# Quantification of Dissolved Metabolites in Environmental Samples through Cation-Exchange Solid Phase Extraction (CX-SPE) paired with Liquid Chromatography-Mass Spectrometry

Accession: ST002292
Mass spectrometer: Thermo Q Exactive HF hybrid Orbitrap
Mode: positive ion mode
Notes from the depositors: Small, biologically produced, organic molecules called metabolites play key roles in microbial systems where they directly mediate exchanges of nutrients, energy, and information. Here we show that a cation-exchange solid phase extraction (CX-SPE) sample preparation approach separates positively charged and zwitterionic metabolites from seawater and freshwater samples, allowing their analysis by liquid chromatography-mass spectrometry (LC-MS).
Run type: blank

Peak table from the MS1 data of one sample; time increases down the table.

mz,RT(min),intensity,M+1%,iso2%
123.117,0.04,1.4e5,-,-
159.138,0.04,1.2e5,-,-
137.133,0.04,1.1e5,-,-
186.022,0.04,1.1e5,-,-
111.117,0.04,8.6e4,-,-
373.098,0.04,8.4e4,-,-
298.082,0.04,7.4e4,-,-
148.039,0.04,7.0e4,-,-
165.091,0.04,5.7e4,-,-
184.007,0.04,5.2e4,-,-
170.097,0.04,3.7e4,-,-
183.174,0.04,2.1e4,-,-
125.133,0.06,3.5e4,-,-
239.237,0.07,6.5e4,-,-
138.066,0.09,1.3e5,-,-
153.077,0.09,1.2e5,-,-
115.051,0.09,1.2e5,-,-
71.061,0.09,1.1e5,-,-
70.029,0.09,9.4e4,-,-
101.035,0.09,8.6e4,-,-
134.071,0.09,7.6e4,-,-
226.054,0.09,6.5e4,-,-
127.062,0.09,3.4e4,-,-
185.154,0.09,3.3e4,-,-
213.860,0.09,2.6e4,-,-
111.081,0.11,5.2e4,-,-
150.103,0.13,9.3e4,-,-
98.061,0.13,9.1e4,-,-
122.060,0.13,5.7e4,-,-
82.066,0.13,5.5e4,-,-
70.041,0.13,4.1e4,-,-
130.050,0.13,3.6e4,-,-
75.064,0.13,3.2e4,-,-
339.265,0.14,1.3e5,-,-
268.155,0.14,1.2e5,-,-
380.174,0.14,1.1e5,-,-
431.385,0.14,1.0e5,-,-
336.148,0.14,9.9e4,-,-
394.190,0.14,8.5e4,-,-
381.239,0.14,8.0e4,-,-
334.003,0.14,7.1e4,-,-
294.010,0.14,6.7e4,-,-
114.067,0.14,5.9e4,-,-
123.056,0.14,5.1e4,-,-
288.207,0.14,4.9e4,-,-
128.107,0.14,4.5e4,-,-
256.264,0.14,4.4e4,-,-
127.050,0.14,4.3e4,-,-
195.123,0.14,4.2e4,-,-
126.078,0.14,3.7e4,-,-
398.265,0.16,4.1e4,-,-
280.170,0.17,3.1e4,-,-
373.995,0.17,3.0e4,-,-
127.076,0.17,2.5e4,-,-
394.234,0.19,5.4e4,-,-
449.265,0.19,3.8e4,-,-
178.058,0.19,3.8e4,-,-
75.996,0.19,2.9e4,-,-
161.096,0.19,2.4e4,-,-
272.144,0.21,8.4e4,-,-
136.971,0.21,7.1e4,-,-
138.969,0.21,6.6e4,-,-
152.082,0.21,5.1e4,-,-
90.011,0.21,3.7e4,-,-
231.134,0.22,9.0e4,-,-
91.051,0.22,7.6e4,-,-
211.294,0.22,2.7e4,-,-
315.301,0.22,2.7e4,-,-
353.079,0.22,2.4e4,-,-
392.192,0.22,1.9e4,-,-
282.030,0.24,5.9e4,-,-
298.177,0.24,3.1e4,-,-
93.035,0.24,2.4e4,-,-
300.195,0.24,2.3e4,-,-
108.081,0.25,5.7e4,-,-
156.077,0.25,4.6e4,-,-
139.050,0.25,3.9e4,-,-
175.098,0.25,2.1e4,-,-
323.057,0.27,4.5e4,-,-
355.103,0.27,4.4e4,-,-
94.025,0.27,2.8e4,-,-
101.060,0.27,2.5e4,-,-
115.076,0.27,2.4e4,-,-
366.211,0.27,2.4e4,-,-
318.301,0.27,2.0e4,-,-
198.149,0.27,2.0e4,-,-
101.080,0.30,3.0e4,-,-
179.036,0.30,2.5e4,-,-
207.124,0.30,2.5e4,-,-
388.254,0.30,1.8e4,-,-
62.983,0.32,1.4e5,-,-
78.956,0.32,2.6e4,-,-
110.080,0.32,2.4e4,-,-
227.413,0.32,2.2e4,-,-
145.986,0.32,2.0e4,-,-
343.296,0.33,5.4e4,-,-
247.166,0.33,2.7e4,-,-
91.042,0.33,2.1e4,-,-
89.108,0.35,1.2e5,-,-
297.160,0.35,3.0e4,-,-
475.298,0.35,2.6e4,-,-
286.202,0.35,2.3e4,-,-
474.145,0.35,2.1e4,-,-
150.113,0.35,2.0e4,-,-
240.143,0.35,1.6e4,-,-
229.119,0.37,3.8e4,-,-
130.065,0.37,3.0e4,-,-
246.243,0.38,4.3e4,-,-
294.952,0.38,4.3e4,-,-
329.280,0.38,3.5e4,-,-
144.928,0.38,3.2e4,-,-
227.139,0.38,3.1e4,-,-
67.030,0.38,2.2e4,-,-
398.994,0.38,2.1e4,-,-
445.384,0.40,4.8e4,-,-
302.244,0.40,4.4e4,-,-
288.290,0.40,4.4e4,-,-
467.147,0.40,3.9e4,-,-
136.112,0.40,2.7e4,-,-
147.102,0.40,2.2e4,-,-
261.160,0.40,1.8e4,-,-
107.086,0.40,1.6e4,-,-
212.033,0.41,1.3e5,-,-
256.059,0.41,6.2e4,-,-
492.325,0.41,5.6e4,-,-
252.138,0.41,3.8e4,-,-
180.160,0.41,3.4e4,-,-
680.481,0.41,2.5e4,-,-
315.218,0.41,2.4e4,-,-
319.055,0.41,2.4e4,-,-
170.118,0.41,2.1e4,-,-
251.223,0.41,1.7e4,-,-
313.997,0.43,4.1e4,-,-
149.118,0.43,3.9e4,-,-
372.961,0.43,2.3e4,-,-
314.180,0.43,1.8e4,-,-
60.067,0.45,4.6e4,-,-
179.036,0.45,2.0e4,-,-
220.170,0.45,2.0e4,-,-
191.129,0.49,2.6e4,-,-
127.051,0.49,1.7e4,-,-
65.027,0.51,5.5e4,-,-
366.211,0.51,2.3e4,-,-
105.045,0.53,1.1e5,-,-
140.107,0.53,2.2e4,-,-
135.102,0.54,3.9e4,-,-
155.082,0.54,1.7e4,-,-
162.009,0.56,9.3e4,-,-
150.092,0.56,2.8e4,-,-
164.107,0.56,2.3e4,-,-
182.191,0.56,2.0e4,-,-
308.197,0.56,1.8e4,-,-
88.113,0.57,1.2e5,-,-
290.269,0.57,5.7e4,-,-
275.278,0.57,4.5e4,-,-
106.066,0.57,3.5e4,-,-
484.058,0.57,3.0e4,-,-
140.144,0.57,3.0e4,-,-
512.504,0.57,2.9e4,-,-
150.128,0.57,2.8e4,-,-
198.186,0.57,2.4e4,-,-
105.045,0.59,1.0e5,-,-
166.975,0.59,7.9e4,-,-
96.056,0.59,6.1e4,-,-
230.248,0.59,5.2e4,-,-
134.097,0.59,4.8e4,-,-
133.064,0.59,4.8e4,-,-
144.081,0.59,4.3e4,-,-
120.056,0.59,3.9e4,-,-
179.064,0.59,3.9e4,-,-
578.275,0.59,3.5e4,-,-
192.175,0.59,2.8e4,-,-
91.042,0.59,2.7e4,-,-
219.048,0.59,1.9e4,-,-
233.112,0.59,1.7e4,-,-
137.082,0.59,1.7e4,-,-
96.045,0.60,7.1e4,-,-
158.097,0.60,4.3e4,-,-
236.082,0.60,3.2e4,-,-
371.093,0.60,3.1e4,-,-
279.159,0.60,2.6e4,-,-
277.155,0.60,2.1e4,-,-
167.118,0.60,2.1e4,-,-
163.123,0.60,1.8e4,-,-
112.062,0.62,5.5e4,-,-
120.081,0.62,3.5e4,-,-
288.144,0.62,2.0e4,-,-
153.066,0.62,2.0e4,-,-
227.184,0.62,1.7e4,-,-
227.391,0.62,1.5e4,-,-
399.347,0.64,2.7e4,-,-
416.021,0.64,2.6e4,-,-
226.108,0.64,2.0e4,-,-
198.149,0.64,2.0e4,-,-
663.454,0.64,1.9e4,-,-
244.154,0.64,1.9e4,-,-
120.066,0.64,1.8e4,-,-
452.322,0.65,2.0e4,-,-
258.243,0.65,1.7e4,-,-
154.087,0.67,2.4e4,-,-
406.057,0.67,2.0e4,-,-
241.155,0.68,5.3e4,-,-
148.112,0.68,4.2e4,-,-
193.095,0.68,3.9e4,-,-
299.161,0.68,2.0e4,-,-
289.249,0.68,1.9e4,-,-
111.067,0.70,9.7e4,-,-
151.087,0.70,4.9e4,-,-
217.089,0.70,2.3e4,-,-
115.095,0.70,1.9e4,-,-
318.301,0.70,1.6e4,-,-
340.123,0.72,2.2e4,-,-
438.180,0.73,2.8e4,-,-
159.031,0.73,2.4e4,-,-
344.229,0.73,1.8e4,-,-
392.192,0.73,1.8e4,-,-
132.056,0.73,1.6e4,-,-
247.166,0.75,1.6e4,-,-
246.134,0.75,1.6e4,-,-
113.046,0.76,2.1e4,-,-
105.034,0.76,1.6e4,-,-
140.071,0.76,1.6e4,-,-
223.977,0.78,4.9e4,-,-
461.139,0.78,3.3e4,-,-
128.071,0.78,2.4e4,-,-
229.199,0.78,2.4e4,-,-
354.337,0.78,1.9e4,-,-
422.203,0.78,1.9e4,-,-
372.962,0.80,2.0e4,-,-
292.015,0.81,4.3e4,-,-
506.040,0.81,2.4e4,-,-
215.103,0.81,2.4e4,-,-
177.114,0.81,2.2e4,-,-
108.056,0.81,2.1e4,-,-
406.057,0.81,2.0e4,-,-
256.264,0.81,2.0e4,-,-
220.170,0.81,1.7e4,-,-
227.379,0.83,1.8e4,-,-
107.086,0.83,1.8e4,-,-
198.113,0.83,1.7e4,-,-
138.055,0.83,1.6e4,-,-
115.095,0.83,1.6e4,-,-
214.127,0.84,4.1e4,-,-
281.150,0.84,2.3e4,-,-
176.119,0.84,2.2e4,-,-
657.255,0.84,2.2e4,-,-
158.118,0.84,2.0e4,-,-
226.108,0.86,2.6e4,-,-
304.176,0.86,1.7e4,-,-
82.946,0.86,1.7e4,-,-
80.949,0.88,4.4e4,-,-
381.239,0.88,2.0e4,-,-
273.147,0.88,1.9e4,-,-
155.082,0.88,1.7e4,-,-
286.249,0.89,3.4e4,-,-
166.087,0.89,2.4e4,-,-
314.180,0.89,2.0e4,-,-
261.160,0.89,1.7e4,-,-
105.045,0.91,1.1e5,-,-
190.108,0.91,3.2e4,-,-
252.025,0.91,2.1e4,-,-
131.163,0.92,2.6e4,-,-
420.121,0.94,8.4e4,-,-
251.991,0.94,4.8e4,-,-
474.145,0.94,3.6e4,-,-
244.264,0.94,2.8e4,-,-
251.055,0.94,2.6e4,-,-
141.114,0.94,2.2e4,-,-
227.375,0.94,1.9e4,-,-
329.171,0.94,1.6e4,-,-
312.276,0.95,4.4e4,-,-
150.113,0.95,2.6e4,-,-
663.454,0.95,2.2e4,-,-
88.022,0.95,2.1e4,-,-
120.056,0.95,1.9e4,-,-
456.028,0.97,8.6e4,-,-
413.988,0.97,8.4e4,-,-
104.037,0.97,7.5e4,-,-
411.261,0.97,3.0e4,-,-
137.082,0.97,2.8e4,-,-
399.972,0.97,2.5e4,-,-
277.155,0.97,2.3e4,-,-
370.234,0.97,2.1e4,-,-
132.056,0.97,2.1e4,-,-
314.018,0.97,2.1e4,-,-
302.223,0.97,1.9e4,-,-
246.134,0.97,1.7e4,-,-
175.098,0.99,2.4e4,-,-
138.969,0.99,2.2e4,-,-
212.165,0.99,1.7e4,-,-
369.135,0.99,1.6e4,-,-
401.248,1.00,4.1e4,-,-
189.114,1.00,3.1e4,-,-
239.149,1.00,2.8e4,-,-
550.710,1.00,2.7e4,-,-
115.051,1.00,2.1e4,-,-
127.051,1.00,2.0e4,-,-
210.185,1.00,1.8e4,-,-
292.036,1.02,8.8e4,-,-
227.212,1.02,8.4e4,-,-
148.087,1.02,5.2e4,-,-
447.161,1.02,4.8e4,-,-
161.096,1.02,2.4e4,-,-
371.229,1.02,2.0e4,-,-
209.013,1.02,2.0e4,-,-
392.192,1.02,1.7e4,-,-
431.014,1.03,8.6e4,-,-
397.974,1.03,5.7e4,-,-
294.033,1.03,3.7e4,-,-
82.066,1.03,2.3e4,-,-
590.064,1.03,2.0e4,-,-
410.375,1.03,1.7e4,-,-
198.113,1.05,1.6e4,-,-
249.124,1.06,3.2e4,-,-
113.084,1.06,2.0e4,-,-
138.055,1.06,1.9e4,-,-
167.155,1.06,1.9e4,-,-
493.327,1.06,1.9e4,-,-
152.071,1.06,1.8e4,-,-
152.107,1.06,1.6e4,-,-
140.071,1.08,1.7e4,-,-
234.186,1.08,1.6e4,-,-
170.097,1.10,1.9e4,-,-
105.045,1.11,1.1e5,-,-
164.007,1.11,5.1e4,-,-
458.025,1.11,4.5e4,-,-
678.997,1.11,2.9e4,-,-
445.667,1.11,2.3e4,-,-
288.144,1.11,2.3e4,-,-
286.202,1.11,1.7e4,-,-
107.086,1.13,1.8e4,-,-
256.264,1.13,1.8e4,-,-
164.136,1.13,1.6e4,-,-
421.049,1.14,1.7e4,-,-
446.168,1.16,8.6e4,-,-
339.622,1.16,7.6e4,-,-
112.062,1.16,4.6e4,-,-
407.051,1.16,3.0e4,-,-
107.071,1.16,2.7e4,-,-
212.901,1.16,2.7e4,-,-
393.291,1.16,2.2e4,-,-
258.243,1.16,2.2e4,-,-
314.018,1.16,2.1e4,-,-
261.160,1.16,2.0e4,-,-
294.134,1.16,1.9e4,-,-
139.076,1.16,1.8e4,-,-
135.092,1.16,1.7e4,-,-
245.096,1.16,1.6e4,-,-
503.125,1.17,5.3e4,-,-
120.056,1.17,3.1e4,-,-
252.049,1.17,2.7e4,-,-
403.234,1.17,2.7e4,-,-
106.066,1.17,2.4e4,-,-
315.218,1.17,2.3e4,-,-
247.166,1.17,2.2e4,-,-
150.113,1.17,2.2e4,-,-
304.176,1.17,1.7e4,-,-
96.058,1.19,2.4e4,-,-
158.118,1.19,1.5e4,-,-
405.054,1.21,6.6e4,-,-
208.170,1.21,2.8e4,-,-
452.322,1.21,2.4e4,-,-
73.085,1.21,2.1e4,-,-
217.089,1.21,2.1e4,-,-
319.055,1.21,2.1e4,-,-
245.113,1.21,2.0e4,-,-
540.535,1.21,1.8e4,-,-
127.050,1.21,1.6e4,-,-
257.153,1.22,1.2e5,-,-
105.045,1.22,1.1e5,-,-
355.935,1.22,4.4e4,-,-
505.222,1.22,4.2e4,-,-
412.390,1.22,3.8e4,-,-
396.169,1.22,3.6e4,-,-
505.121,1.22,2.9e4,-,-
170.118,1.22,2.1e4,-,-
210.185,1.22,1.6e4,-,-
108.056,1.24,2.0e4,-,-
302.306,1.25,3.4e4,-,-
126.078,1.25,3.2e4,-,-
227.184,1.25,2.2e4,-,-
381.239,1.25,2.1e4,-,-
179.036,1.25,1.9e4,-,-
165.139,1.25,1.8e4,-,-
88.022,1.25,1.7e4,-,-
100.051,1.25,1.6e4,-,-
656.254,1.27,7.1e4,-,-
140.107,1.27,2.3e4,-,-
281.150,1.27,1.8e4,-,-
198.113,1.27,1.7e4,-,-
162.103,1.28,3.1e4,-,-
140.144,1.28,2.4e4,-,-
167.118,1.28,1.9e4,-,-
91.042,1.28,1.7e4,-,-
105.045,1.30,1.2e5,-,-
370.963,1.30,4.7e4,-,-
145.076,1.30,4.3e4,-,-
180.102,1.30,3.4e4,-,-
156.102,1.30,2.4e4,-,-
179.118,1.30,2.3e4,-,-
